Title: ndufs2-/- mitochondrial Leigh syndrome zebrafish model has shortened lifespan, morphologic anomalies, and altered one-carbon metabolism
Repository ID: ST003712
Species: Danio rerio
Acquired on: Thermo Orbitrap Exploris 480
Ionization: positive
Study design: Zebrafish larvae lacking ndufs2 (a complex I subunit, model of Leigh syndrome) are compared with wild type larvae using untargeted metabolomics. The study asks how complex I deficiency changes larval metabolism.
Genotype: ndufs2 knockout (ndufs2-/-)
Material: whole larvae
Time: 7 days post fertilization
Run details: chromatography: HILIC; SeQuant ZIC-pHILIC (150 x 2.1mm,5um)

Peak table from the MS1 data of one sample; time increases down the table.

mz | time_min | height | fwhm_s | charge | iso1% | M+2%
599.132 | 5.03 | 8.7e4 | 11 | - | - | -
298.032 | 5.05 | 4.2e5 | 9 | - | - | -
240.121 | 5.05 | 1.7e5 | 11 | - | - | -
85.029 | 5.05 | 1.5e5 | 19 | - | - | -
181.010 | 5.05 | 1.5e5 | 21 | - | - | -
203.139 | 5.05 | 1.4e5 | 14 | - | - | -
583.256 | 5.05 | 1.2e5 | 16 | 1 | 32 | -
280.130 | 5.05 | 1.0e5 | 13 | - | - | -
471.164 | 5.05 | 1.0e5 | 11 | - | - | -
627.132 | 5.05 | 8.5e4 | 14 | - | - | -
252.073 | 5.08 | 1.7e6 | 16 | 1 | 10 | -
234.063 | 5.08 | 7.8e5 | 13 | 1 | 8 | -
316.066 | 5.08 | 7.1e5 | 14 | 1 | 14 | -
332.040 | 5.08 | 6.6e5 | 11 | - | - | -
282.058 | 5.08 | 4.9e5 | 11 | - | - | -
206.068 | 5.08 | 2.6e5 | 17 | - | - | -
271.075 | 5.08 | 2.5e5 | 14 | - | - | -
311.111 | 5.08 | 1.5e5 | 11 | - | - | -
164.993 | 5.08 | 1.2e5 | 9 | - | - | -
354.022 | 5.08 | 1.1e5 | 11 | - | - | -
242.152 | 5.08 | 8.9e4 | 14 | - | - | -
649.114 | 5.08 | 8.8e4 | 14 | - | - | -
338.048 | 5.10 | 1.6e5 | 10 | - | - | -
656.435 | 5.10 | 1.0e5 | 24 | - | - | -
633.140 | 5.10 | 8.2e4 | 13 | - | - | -
149.019 | 5.12 | 1.9e5 | 10 | - | - | -
84.622 | 5.12 | 1.2e5 | 37 | - | - | -
589.374 | 5.12 | 8.6e4 | 30 | - | - | -
758.223 | 5.12 | 8.6e4 | 33 | - | - | -
342.239 | 5.15 | 2.5e5 | 19 | - | - | -
220.130 | 5.15 | 2.2e5 | 17 | - | - | -
234.134 | 5.15 | 1.8e5 | 14 | - | - | -
231.084 | 5.15 | 1.1e5 | 20 | - | - | -
194.103 | 5.17 | 3.1e5 | 11 | - | - | -
189.124 | 5.17 | 3.1e5 | 14 | - | - | -
246.134 | 5.17 | 1.4e5 | 16 | - | - | -
575.135 | 5.17 | 8.3e4 | 22 | - | - | -
296.016 | 5.19 | 4.0e5 | 19 | - | - | -
274.034 | 5.19 | 1.8e5 | 14 | - | - | -
184.120 | 5.19 | 9.6e4 | 9 | - | - | -
689.086 | 5.19 | 9.2e4 | 33 | - | - | -
258.060 | 5.22 | 3.9e5 | 16 | - | - | -
195.065 | 5.22 | 1.1e5 | 13 | - | - | -
553.140 | 5.22 | 8.2e4 | 27 | - | - | -
219.134 | 5.24 | 5.4e5 | 14 | - | - | -
286.152 | 5.24 | 5.3e5 | 13 | - | - | -
318.192 | 5.24 | 3.2e5 | 16 | 1 | 16 | -
228.098 | 5.24 | 1.7e5 | 13 | - | - | -
657.138 | 5.24 | 1.5e5 | 27 | - | - | -
269.161 | 5.24 | 1.3e5 | 19 | - | - | -
613.090 | 5.24 | 1.0e5 | 10 | - | - | -
515.101 | 5.24 | 9.3e4 | 11 | - | - | -
112.051 | 5.27 | 6.3e5 | 16 | - | - | -
202.155 | 5.27 | 5.0e5 | 13 | - | - | -
214.065 | 5.27 | 1.6e5 | 24 | - | - | -
250.080 | 5.27 | 1.2e5 | 14 | - | - | -
311.990 | 5.29 | 8.6e4 | 19 | - | - | -
280.042 | 5.31 | 5.1e5 | 19 | - | - | -
236.083 | 5.31 | 3.2e5 | 14 | - | - | -
190.155 | 5.31 | 1.7e5 | 26 | - | - | -
317.998 | 5.31 | 1.6e5 | 16 | - | - | -
260.161 | 5.31 | 1.5e5 | 20 | - | - | -
302.024 | 5.31 | 1.1e5 | 16 | - | - | -
400.072 | 5.31 | 1.1e5 | 11 | - | - | -
266.054 | 5.31 | 1.1e5 | 14 | - | - | -
164.092 | 5.31 | 1.0e5 | 17 | - | - | -
376.087 | 5.31 | 1.0e5 | 14 | - | - | -
223.108 | 5.31 | 1.0e5 | 9 | - | - | -
184.057 | 5.31 | 9.9e4 | 32 | - | - | -
333.972 | 5.31 | 8.3e4 | 16 | - | - | -
176.140 | 5.34 | 1.3e6 | 23 | - | - | -
156.113 | 5.34 | 1.4e5 | 43 | - | - | -
144.928 | 5.34 | 1.2e5 | 20 | - | - | -
307.127 | 5.34 | 1.2e5 | 11 | - | - | -
588.872 | 5.34 | 1.1e5 | 32 | - | - | -
160.902 | 5.34 | 1.1e5 | 13 | - | - | -
152.071 | 5.34 | 1.0e5 | 11 | - | - | -
247.004 | 5.34 | 8.2e4 | 11 | - | - | -
262.165 | 5.36 | 1.6e6 | 7 | - | - | -
204.123 | 5.36 | 1.1e6 | 7 | - | - | -
167.090 | 5.36 | 1.1e6 | 4 | - | - | -
87.044 | 5.36 | 4.7e5 | 20 | - | - | -
186.124 | 5.36 | 1.8e5 | 27 | - | - | -
354.105 | 5.36 | 1.8e5 | 16 | - | - | -
170.166 | 5.36 | 1.5e5 | 32 | - | - | -
202.071 | 5.36 | 1.1e5 | 11 | - | - | -
128.954 | 5.36 | 9.9e4 | 16 | - | - | -
132.102 | 5.39 | 1.5e6 | 27 | - | - | -
160.097 | 5.39 | 1.1e6 | 9 | 1 | 8 | -
147.121 | 5.39 | 4.8e5 | 20 | - | - | -
186.113 | 5.39 | 3.9e5 | 13 | - | - | -
218.150 | 5.39 | 2.3e5 | 9 | - | - | -
146.165 | 5.39 | 2.0e5 | 21 | - | - | -
340.224 | 5.39 | 1.6e5 | 13 | - | - | -
244.112 | 5.39 | 1.5e5 | 9 | - | - | -
177.143 | 5.41 | 5.4e5 | 4 | - | - | -
104.992 | 5.41 | 4.2e5 | 33 | - | - | -
461.179 | 5.41 | 2.5e5 | 9 | - | - | -
159.113 | 5.41 | 1.9e5 | 26 | - | - | -
262.165 | 5.43 | 1.3e6 | 13 | - | - | -
172.097 | 5.43 | 5.7e5 | 13 | - | - | -
226.025 | 5.43 | 3.4e5 | 7 | - | - | -
270.059 | 5.43 | 9.8e4 | 9 | - | - | -
313.144 | 5.43 | 9.5e4 | 4 | - | - | -
166.108 | 5.43 | 9.1e4 | 30 | - | - | -
241.999 | 5.43 | 8.2e4 | 6 | - | - | -
210.051 | 5.46 | 6.5e5 | 10 | 1 | 12 | -
193.155 | 5.46 | 4.9e5 | 7 | - | - | -
177.135 | 5.46 | 2.8e5 | 24 | - | - | -
107.049 | 5.46 | 2.2e5 | 11 | - | - | -
1078.355 | 5.46 | 1.3e5 | 27 | - | - | -
1006.354 | 5.46 | 1.2e5 | 14 | - | - | -
88.076 | 5.48 | 7.7e5 | 17 | - | - | -
103.054 | 5.48 | 4.9e5 | 13 | - | - | -
131.049 | 5.48 | 3.3e5 | 11 | - | - | -
190.087 | 5.48 | 2.4e5 | 10 | - | - | -
85.028 | 5.48 | 1.8e5 | 7 | - | - | -
207.113 | 5.48 | 1.3e5 | 9 | - | - | -
289.104 | 5.48 | 1.1e5 | 10 | - | - | -
164.057 | 5.48 | 1.1e5 | 10 | - | - | -
435.161 | 5.48 | 9.5e4 | 9 | - | - | -
291.071 | 5.51 | 1.3e6 | 7 | 1 | 19 | -
149.060 | 5.51 | 4.9e5 | 13 | - | - | -
335.128 | 5.51 | 8.2e4 | 6 | - | - | -
179.005 | 5.53 | 2.7e5 | 14 | - | - | -
263.169 | 5.53 | 1.9e5 | 19 | - | - | -
178.144 | 5.53 | 1.8e5 | 10 | - | - | -
846.294 | 5.53 | 9.3e4 | 114 | - | - | -
177.137 | 5.55 | 3.6e5 | 20 | - | - | -
408.150 | 5.55 | 2.6e5 | 10 | - | - | -
450.246 | 5.55 | 2.0e5 | 10 | - | - | -
190.155 | 5.55 | 1.7e5 | 10 | - | - | -
199.002 | 5.55 | 1.5e5 | 66 | - | - | -
376.048 | 5.55 | 1.5e5 | 11 | - | - | -
184.003 | 5.55 | 1.4e5 | 13 | - | - | -
310.024 | 5.55 | 1.1e5 | 9 | - | - | -
204.129 | 5.58 | 5.2e5 | 7 | - | - | -
204.119 | 5.58 | 4.6e5 | 14 | - | - | -
204.131 | 5.58 | 3.3e5 | 14 | - | - | -
107.967 | 5.58 | 3.0e5 | 16 | - | - | -
189.124 | 5.58 | 2.3e5 | 11 | - | - | -
236.163 | 5.58 | 2.2e5 | 11 | - | - | -
216.055 | 5.58 | 2.1e5 | 13 | - | - | -
287.208 | 5.58 | 1.9e5 | 23 | - | - | -
254.089 | 5.58 | 1.9e5 | 24 | - | - | -
237.087 | 5.58 | 1.8e5 | 14 | - | - | -
328.224 | 5.58 | 1.7e5 | 17 | - | - | -
258.094 | 5.58 | 1.6e5 | 13 | - | - | -
308.048 | 5.58 | 1.6e5 | 24 | - | - | -
256.120 | 5.58 | 1.5e5 | 23 | - | - | -
427.194 | 5.58 | 1.5e5 | 13 | - | - | -
166.091 | 5.58 | 1.3e5 | 10 | - | - | -
204.114 | 5.58 | 1.2e5 | 16 | - | - | -
320.207 | 5.58 | 1.1e5 | 16 | - | - | -
205.120 | 5.60 | 7.1e5 | 14 | - | - | -
173.129 | 5.60 | 5.2e5 | 13 | - | - | -
152.057 | 5.60 | 3.2e5 | 10 | - | - | -
352.245 | 5.60 | 1.8e5 | 6 | - | - | -
145.050 | 5.60 | 1.7e5 | 13 | - | - | -
685.204 | 5.60 | 1.4e5 | 27 | - | - | -
246.145 | 5.60 | 1.4e5 | 13 | - | - | -
252.102 | 5.60 | 1.3e5 | 11 | - | - | -
351.157 | 5.60 | 1.2e5 | 9 | - | - | -
119.083 | 5.62 | 1.5e6 | 11 | - | - | -
226.105 | 5.62 | 9.6e5 | 17 | 1 | 16 | -
326.193 | 5.62 | 7.2e5 | 20 | - | - | -
85.029 | 5.62 | 5.6e5 | 13 | - | - | -
407.239 | 5.62 | 4.8e5 | 9 | - | - | -
345.188 | 5.62 | 3.7e5 | 11 | - | - | -
200.077 | 5.62 | 3.2e5 | 14 | - | - | -
185.059 | 5.62 | 2.5e5 | 30 | - | - | -
124.039 | 5.62 | 2.2e5 | 11 | - | - | -
123.941 | 5.62 | 1.6e5 | 17 | - | - | -
342.125 | 5.62 | 1.4e5 | 7 | - | - | -
356.129 | 5.62 | 1.2e5 | 10 | - | - | -
280.097 | 5.62 | 9.4e4 | 37 | - | - | -
307.044 | 5.65 | 1.5e6 | 20 | - | - | -
255.119 | 5.65 | 8.3e5 | 24 | - | - | -
315.076 | 5.65 | 4.7e5 | 13 | - | - | -
242.079 | 5.65 | 3.9e5 | 14 | - | - | -
329.182 | 5.65 | 3.4e5 | 10 | - | - | -
87.094 | 5.65 | 3.2e5 | 11 | - | - | -
214.093 | 5.65 | 3.1e5 | 13 | - | - | -
226.776 | 5.65 | 3.1e5 | 14 | 3 | 49 | -
233.150 | 5.65 | 2.6e5 | 13 | - | - | -
343.185 | 5.65 | 1.7e5 | 9 | - | - | -
294.214 | 5.65 | 1.6e5 | 13 | - | - | -
327.142 | 5.65 | 1.4e5 | 20 | - | - | -
241.104 | 5.65 | 1.4e5 | 16 | - | - | -
254.135 | 5.65 | 1.4e5 | 19 | - | - | -
293.145 | 5.65 | 9.9e4 | 16 | - | - | -
171.077 | 5.67 | 8.4e5 | 11 | - | - | -
263.197 | 5.67 | 6.9e5 | 19 | - | - | -
242.100 | 5.67 | 5.3e5 | 9 | - | - | -
202.108 | 5.67 | 2.6e5 | 10 | - | - | -
257.117 | 5.67 | 1.6e5 | 11 | - | - | -
181.029 | 5.70 | 1.1e6 | 43 | - | - | -
264.082 | 5.70 | 3.2e5 | 9 | - | - | -
218.082 | 5.70 | 3.1e5 | 13 | - | - | -
337.058 | 5.70 | 2.4e5 | 14 | - | - | -
373.183 | 5.70 | 2.1e5 | 10 | - | - | -
280.056 | 5.70 | 1.7e5 | 9 | - | - | -
230.070 | 5.70 | 1.4e5 | 16 | - | - | -
192.066 | 5.70 | 1.1e5 | 6 | - | - | -
261.044 | 5.70 | 1.0e5 | 10 | - | - | -
252.171 | 5.70 | 9.3e4 | 19 | - | - | -
235.108 | 5.72 | 3.6e5 | 11 | - | - | -
174.113 | 5.72 | 1.7e5 | 19 | - | - | -
395.164 | 5.72 | 1.4e5 | 10 | - | - | -
785.590 | 5.72 | 1.2e5 | 11 | - | - | -
209.092 | 5.74 | 4.8e5 | 11 | - | - | -
175.108 | 5.74 | 3.0e5 | 9 | - | - | -
365.034 | 5.74 | 9.1e4 | 6 | - | - | -
200.049 | 5.77 | 4.5e5 | 14 | - | - | -
132.111 | 5.77 | 1.7e5 | 11 | - | - | -
364.152 | 5.77 | 1.4e5 | 19 | - | - | -
156.077 | 5.77 | 1.4e5 | 9 | - | - | -
151.097 | 5.77 | 1.2e5 | 33 | - | - | -
127.123 | 5.77 | 9.2e4 | 18 | - | - | -
545.203 | 5.77 | 8.6e4 | 9 | - | - | -
1171.126 | 5.79 | 2.7e5 | 19 | 2 | 99 | -
234.085 | 5.79 | 2.5e5 | 7 | - | - | -
353.032 | 5.79 | 2.2e5 | 14 | - | - | -
130.087 | 5.79 | 1.9e5 | 14 | - | - | -
810.602 | 5.79 | 1.7e5 | 27 | 1 | 48 | -
115.087 | 5.79 | 1.1e5 | 10 | - | - | -
250.059 | 5.79 | 1.0e5 | 7 | - | - | -
110.071 | 5.79 | 9.8e4 | 6 | - | - | -
132.085 | 5.79 | 8.0e4 | 10 | - | - | -
152.057 | 5.81 | 1.1e6 | 6 | - | - | -
342.171 | 5.81 | 6.8e5 | 9 | - | - | -
218.139 | 5.81 | 6.6e5 | 13 | 1 | 12 | -
416.261 | 5.81 | 6.4e5 | 21 | 1 | 20 | 18
460.225 | 5.81 | 3.8e5 | 10 | - | - | -
818.639 | 5.81 | 3.4e5 | 10 | 1 | 46 | -
236.075 | 5.81 | 3.4e5 | 17 | - | - | -
119.083 | 5.81 | 3.0e5 | 6 | - | - | -
438.243 | 5.81 | 2.4e5 | 11 | - | - | -
329.143 | 5.81 | 2.4e5 | 7 | - | - | -
273.130 | 5.81 | 2.2e5 | 23 | - | - | -
232.103 | 5.81 | 1.7e5 | 21 | - | - | -
390.138 | 5.81 | 1.4e5 | 11 | - | - | -
208.014 | 5.81 | 1.4e5 | 13 | - | - | -
237.076 | 5.81 | 1.2e5 | 9 | - | - | -
389.152 | 5.81 | 1.1e5 | 11 | - | - | -
328.191 | 5.81 | 1.1e5 | 19 | - | - | -
344.204 | 5.81 | 1.1e5 | 17 | - | - | -
334.055 | 5.81 | 1.0e5 | 11 | - | - | -
255.146 | 5.81 | 8.8e4 | 9 | - | - | -
190.013 | 5.84 | 1.7e6 | 4 | - | - | -
174.039 | 5.84 | 1.5e6 | 4 | - | - | -
192.040 | 5.84 | 5.4e5 | 24 | - | - | -
215.139 | 5.84 | 5.4e5 | 30 | - | - | -
234.077 | 5.84 | 4.2e5 | 56 | - | - | -
348.175 | 5.84 | 3.3e5 | 19 | - | - | -
406.112 | 5.84 | 1.9e5 | 10 | - | - | -
277.101 | 5.84 | 1.8e5 | 16 | - | - | -
327.196 | 5.84 | 9.7e4 | 7 | - | - | -
764.524 | 5.84 | 8.7e4 | 17 | - | - | -
126.055 | 5.84 | 8.5e4 | 37 | - | - | -
183.062 | 5.86 | 1.7e6 | 9 | - | - | -
210.110 | 5.86 | 9.0e5 | 4 | - | - | -
211.108 | 5.86 | 1.2e5 | 7 | - | - | -
313.144 | 5.86 | 8.1e4 | 27 | - | - | -
188.071 | 5.89 | 1.6e6 | 4 | - | - | -
196.021 | 5.89 | 1.2e6 | 6 | - | - | -
129.102 | 5.89 | 7.6e5 | 13 | 1 | 9 | -
153.054 | 5.89 | 4.2e5 | 9 | - | - | -
200.165 | 5.89 | 3.7e5 | 24 | - | - | -
130.050 | 5.89 | 2.6e5 | 13 | - | - | -
436.216 | 5.89 | 2.3e5 | 6 | - | - | -
84.044 | 5.89 | 1.7e5 | 9 | - | - | -
318.081 | 5.89 | 1.0e5 | 19 | - | - | -
80.050 | 5.89 | 8.9e4 | 21 | - | - | -
141.066 | 5.91 | 8.3e5 | 9 | - | - | -
174.124 | 5.91 | 4.9e5 | 11 | - | - | -
104.992 | 5.91 | 3.6e5 | 17 | - | - | -
84.081 | 5.91 | 3.0e5 | 37 | - | - | -
163.080 | 5.91 | 2.5e5 | 11 | - | - | -
211.105 | 5.91 | 2.0e5 | 11 | - | - | -
185.092 | 5.91 | 1.6e5 | 9 | - | - | -
199.064 | 5.91 | 1.5e5 | 11 | - | - | -
458.198 | 5.91 | 1.5e5 | 6 | - | - | -
792.591 | 5.91 | 1.3e5 | 26 | - | - | -
145.050 | 5.91 | 1.1e5 | 7 | - | - | -
270.132 | 5.91 | 1.0e5 | 9 | - | - | -
184.181 | 5.91 | 9.7e4 | 28 | - | - | -
184.145 | 5.91 | 9.5e4 | 24 | - | - | -
87.055 | 5.91 | 9.1e4 | 26 | - | - | -
230.248 | 5.91 | 8.2e4 | 28 | - | - | -
266.075 | 5.93 | 3.8e5 | 11 | - | - | -
456.171 | 5.93 | 2.2e5 | 9 | - | - | -
160.045 | 5.93 | 1.7e5 | 36 | - | - | -
273.145 | 5.93 | 1.6e5 | 11 | - | - | -
204.087 | 5.93 | 1.4e5 | 21 | - | - | -
417.125 | 5.93 | 1.4e5 | 10 | - | - | -
248.145 | 5.93 | 1.2e5 | 7 | - | - | -
377.081 | 5.93 | 1.1e5 | 7 | - | - | -
431.251 | 5.93 | 1.0e5 | 9 | - | - | -
246.145 | 5.93 | 1.0e5 | 7 | - | - | -
478.153 | 5.93 | 1.0e5 | 6 | - | - | -
358.246 | 5.93 | 1.0e5 | 9 | - | - | -
291.118 | 5.93 | 9.6e4 | 6 | - | - | -
171.149 | 5.96 | 1.7e6 | 83 | - | - | -
244.093 | 5.96 | 7.8e5 | 13 | 1 | 12 | -
138.055 | 5.96 | 4.7e5 | 11 | - | - | -
347.071 | 5.96 | 4.7e5 | 13 | - | - | -
135.029 | 5.96 | 1.9e5 | 14 | - | - | -
282.049 | 5.96 | 1.8e5 | 13 | - | - | -
333.117 | 5.96 | 1.6e5 | 7 | - | - | -
218.003 | 5.96 | 1.5e5 | 19 | - | - | -
233.977 | 5.96 | 1.5e5 | 17 | - | - | -
385.027 | 5.96 | 1.3e5 | 13 | - | - | -
325.083 | 5.96 | 1.0e5 | 7 | - | - | -
385.097 | 5.96 | 9.7e4 | 11 | - | - | -
190.076 | 5.96 | 8.9e4 | 14 | - | - | -
332.164 | 5.96 | 8.5e4 | 10 | - | - | -
211.995 | 5.98 | 1.7e6 | 13 | 1 | 7 | 6
146.165 | 5.98 | 5.2e5 | 14 | - | - | -
550.071 | 5.98 | 5.1e5 | 11 | - | - | -
112.051 | 5.98 | 4.8e5 | 13 | - | - | -
188.073 | 5.98 | 4.1e5 | 9 | - | - | -
227.969 | 5.98 | 3.5e5 | 13 | - | - | -
326.086 | 5.98 | 3.3e5 | 13 | - | - | -
363.045 | 5.98 | 3.2e5 | 13 | - | - | -
534.097 | 5.98 | 2.6e5 | 11 | - | - | -
302.146 | 5.98 | 2.0e5 | 16 | - | - | -
250.025 | 5.98 | 2.0e5 | 17 | - | - | -
275.074 | 5.98 | 1.9e5 | 13 | - | - | -
304.104 | 5.98 | 1.4e5 | 9 | - | - | -
576.095 | 5.98 | 1.4e5 | 13 | - | - | -
246.555 | 5.98 | 1.4e5 | 10 | - | - | -
252.058 | 5.98 | 8.9e4 | 18 | - | - | -
395.143 | 6.00 | 2.5e5 | 10 | - | - | -
158.154 | 6.00 | 1.4e5 | 14 | - | - | -
476.126 | 6.00 | 1.2e5 | 9 | - | - | -
215.066 | 6.00 | 1.1e5 | 13 | - | - | -
389.616 | 6.00 | 9.6e4 | 7 | - | - | -
241.155 | 6.03 | 1.4e6 | 20 | - | - | -
162.113 | 6.03 | 1.3e6 | 6 | 1 | 7 | -
341.063 | 6.03 | 1.2e6 | 16 | 1 | 10 | -
628.184 | 6.03 | 9.2e5 | 11 | 1 | 54 | -
356.147 | 6.03 | 8.7e5 | 10 | 1 | 18 | -
146.060 | 6.03 | 6.9e5 | 9 | 1 | 13 | -
194.103 | 6.03 | 5.7e5 | 10 | - | - | -
151.062 | 6.03 | 5.5e5 | 6 | 1 | 14 | 35
702.210 | 6.03 | 3.9e5 | 10 | 1 | 28 | -
170.060 | 6.03 | 3.2e5 | 13 | - | - | -
643.161 | 6.03 | 3.1e5 | 9 | - | - | -
680.228 | 6.03 | 2.3e5 | 10 | - | - | -
191.010 | 6.03 | 2.2e5 | 19 | - | - | -
170.118 | 6.03 | 1.5e5 | 11 | - | - | -
150.977 | 6.03 | 1.4e5 | 14 | - | - | -
560.120 | 6.03 | 1.4e5 | 9 | - | - | -
718.184 | 6.03 | 1.3e5 | 10 | - | - | -
551.148 | 6.03 | 1.2e5 | 11 | - | - | -
486.145 | 6.03 | 1.2e5 | 10 | - | - | -
498.120 | 6.03 | 1.1e5 | 9 | - | - | -
583.256 | 6.03 | 1.0e5 | 14 | - | - | -
143.118 | 6.03 | 8.6e4 | 16 | - | - | -
438.067 | 6.03 | 8.4e4 | 10 | - | - | -
219.117 | 6.05 | 1.0e6 | 10 | 1 | 9 | -
159.092 | 6.05 | 6.6e5 | 13 | - | - | -
176.092 | 6.05 | 5.0e5 | 18 | 1 | 15 | -
175.036 | 6.05 | 4.2e5 | 14 | - | - | -
529.166 | 6.05 | 4.0e5 | 9 | - | - | -
144.081 | 6.05 | 3.6e5 | 11 | - | - | -
234.048 | 6.05 | 3.1e5 | 14 | - | - | -
206.095 | 6.05 | 2.0e5 | 10 | - | - | -
114.055 | 6.05 | 1.9e5 | 11 | - | - | -
680.216 | 6.05 | 1.9e5 | 10 | - | - | -
552.068 | 6.05 | 1.7e5 | 11 | - | - | -
220.166 | 6.05 | 1.2e5 | 10 | - | - | -
545.144 | 6.05 | 1.0e5 | 10 | - | - | -
169.061 | 6.05 | 8.8e4 | 9 | - | - | -
274.275 | 6.05 | 8.4e4 | 30 | - | - | -
133.032 | 6.08 | 1.6e6 | 11 | 1 | 4 | -
265.035 | 6.08 | 2.6e5 | 11 | - | - | -
130.065 | 6.08 | 1.7e5 | 14 | - | - | -
206.040 | 6.08 | 1.7e5 | 19 | - | - | -
394.094 | 6.08 | 1.4e5 | 16 | - | - | -
146.027 | 6.08 | 1.4e5 | 11 | - | - | -
206.150 | 6.08 | 1.2e5 | 19 | - | - | -
132.081 | 6.08 | 1.2e5 | 19 | - | - | -
145.097 | 6.08 | 1.0e5 | 13 | - | - | -
604.188 | 6.08 | 1.0e5 | 9 | - | - | -
160.076 | 6.08 | 9.8e4 | 11 | - | - | -
357.090 | 6.08 | 9.6e4 | 7 | - | - | -
173.092 | 6.08 | 8.7e4 | 14 | - | - | -
125.108 | 6.08 | 8.6e4 | 17 | - | - | -
148.097 | 6.10 | 1.2e6 | 13 | 1 | 8 | -
245.161 | 6.10 | 8.3e5 | 11 | 1 | 10 | -
104.053 | 6.10 | 6.4e5 | 11 | - | - | -
249.062 | 6.10 | 4.0e5 | 11 | - | - | -
135.003 | 6.10 | 2.4e5 | 14 | - | - | -
188.055 | 6.10 | 2.0e5 | 10 | - | - | -
287.088 | 6.10 | 1.9e5 | 16 | - | - | -
189.068 | 6.10 | 9.8e4 | 13 | - | - | -
422.093 | 6.10 | 9.6e4 | 14 | - | - | -
281.009 | 6.10 | 8.6e4 | 9 | - | - | -
